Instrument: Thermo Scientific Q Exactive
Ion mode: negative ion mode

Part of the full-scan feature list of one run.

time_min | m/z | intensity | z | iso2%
17.63 | 138.999 | 5.5e4 | - | -
17.63 | 154.940 | 5.3e4 | - | -
17.64 | 76.970 | 3.4e5 | - | -
17.64 | 98.975 | 2.7e5 | - | -
17.64 | 224.916 | 1.8e5 | - | -
17.64 | 96.939 | 1.7e5 | - | -
17.64 | 356.904 | 9.6e4 | - | -
17.64 | 164.978 | 9.2e4 | - | -
17.64 | 80.012 | 9.2e4 | - | -
17.64 | 440.886 | 5.8e4 | - | -
17.64 | 99.046 | 5.8e4 | - | -
17.64 | 276.950 | 5.6e4 | - | -
17.64 | 113.024 | 5.3e4 | - | -
17.65 | 220.945 | 3.5e5 | - | -
17.65 | 298.932 | 2.0e5 | - | -
17.65 | 306.919 | 1.9e5 | - | -
17.65 | 198.966 | 1.9e5 | - | -
17.65 | 246.859 | 9.5e4 | - | -
17.65 | 320.914 | 8.2e4 | - | -
17.65 | 330.880 | 7.1e4 | - | -
17.65 | 204.877 | 6.9e4 | - | -
17.65 | 198.937 | 6.7e4 | - | -
17.65 | 238.958 | 5.9e4 | - | -
17.65 | 190.955 | 4.0e4 | - | -
17.66 | 204.913 | 1.2e5 | - | -
17.66 | 247.106 | 1.1e5 | - | -
17.66 | 254.961 | 1.0e5 | - | -
17.66 | 367.882 | 5.4e4 | - | -
17.66 | 332.943 | 5.2e4 | - | -
17.66 | 342.896 | 5.2e4 | - | -
17.66 | 350.870 | 4.7e4 | - | -
17.66 | 155.108 | 3.9e4 | - | -
17.66 | 164.957 | 3.7e4 | - | -
17.67 | 99.038 | 2.2e5 | - | -
17.67 | 181.088 | 1.6e5 | - | -
17.67 | 96.960 | 1.4e5 | - | -
17.67 | 310.878 | 7.9e4 | - | -
17.67 | 205.065 | 6.3e4 | - | -
17.67 | 612.797 | 5.7e4 | - | -
17.67 | 436.845 | 4.7e4 | - | -
17.67 | 220.919 | 4.6e4 | - | -
17.67 | 206.950 | 1.6e5 | - | -
17.67 | 264.908 | 1.2e5 | - | -
17.67 | 122.968 | 5.3e4 | - | -
17.67 | 249.956 | 4.1e4 | - | -
17.68 | 76.039 | 4.1e4 | - | -
17.69 | 95.980 | 3.5e5 | - | -
17.69 | 278.932 | 8.3e4 | - | -
17.69 | 178.963 | 7.9e4 | - | -
17.70 | 118.952 | 1.3e5 | - | -
17.70 | 78.981 | 6.7e4 | - | -
17.70 | 114.980 | 6.6e4 | - | -
17.70 | 370.873 | 5.8e4 | - | -
17.70 | 180.952 | 5.4e4 | - | -
17.71 | 134.973 | 3.6e5 | - | -
17.71 | 96.939 | 2.0e5 | - | -
17.71 | 97.000 | 1.6e5 | - | -
17.71 | 158.944 | 5.9e4 | - | -
17.73 | 214.940 | 7.4e4 | - | -
17.73 | 352.006 | 5.3e4 | - | -
17.73 | 123.902 | 5.0e4 | - | -
17.74 | 127.997 | 3.1e5 | - | -
17.74 | 97.000 | 2.3e5 | - | -
17.74 | 95.010 | 1.2e5 | - | -
17.74 | 78.981 | 8.2e4 | - | -
17.74 | 159.009 | 5.4e4 | - | -
17.74 | 179.049 | 4.3e4 | - | -
17.75 | 142.075 | 5.1e4 | - | -
17.76 | 94.951 | 1.0e5 | - | -
17.76 | 78.937 | 7.7e4 | - | -
17.76 | 178.896 | 4.9e4 | - | -
17.76 | 122.025 | 4.9e4 | - | -
17.77 | 130.060 | 1.4e5 | - | -
17.77 | 99.037 | 1.3e5 | - | -
17.78 | 140.993 | 5.9e4 | - | -
17.80 | 178.897 | 4.3e4 | - | -
17.81 | 155.065 | 6.1e4 | - | -
17.82 | 91.030 | 3.8e4 | - | -
17.83 | 136.962 | 7.1e4 | - | -
17.83 | 145.971 | 4.7e4 | - | -
17.84 | 96.985 | 6.6e4 | - | -
17.84 | 114.936 | 5.4e4 | - | -
17.89 | 154.941 | 4.4e4 | - | -
17.93 | 155.065 | 7.7e4 | - | -
17.93 | 98.975 | 6.2e4 | - | -
17.95 | 91.030 | 5.4e4 | - | -
17.97 | 96.939 | 2.7e5 | - | -
17.98 | 365.052 | 8.9e4 | - | -
18.00 | 96.939 | 2.8e5 | - | -
18.00 | 97.001 | 1.8e5 | - | -
18.00 | 145.155 | 1.5e5 | - | -
18.00 | 173.178 | 7.1e4 | - | -
18.01 | 145.042 | 2.4e5 | - | -
18.01 | 94.951 | 1.2e5 | - | -
18.01 | 173.031 | 1.2e5 | - | -
18.01 | 78.936 | 9.4e4 | - | -
18.01 | 154.940 | 5.9e4 | - | -
18.01 | 142.023 | 4.1e4 | - | -
18.01 | 333.066 | 3.7e4 | - | -
18.05 | 185.091 | 3.8e5 | - | -
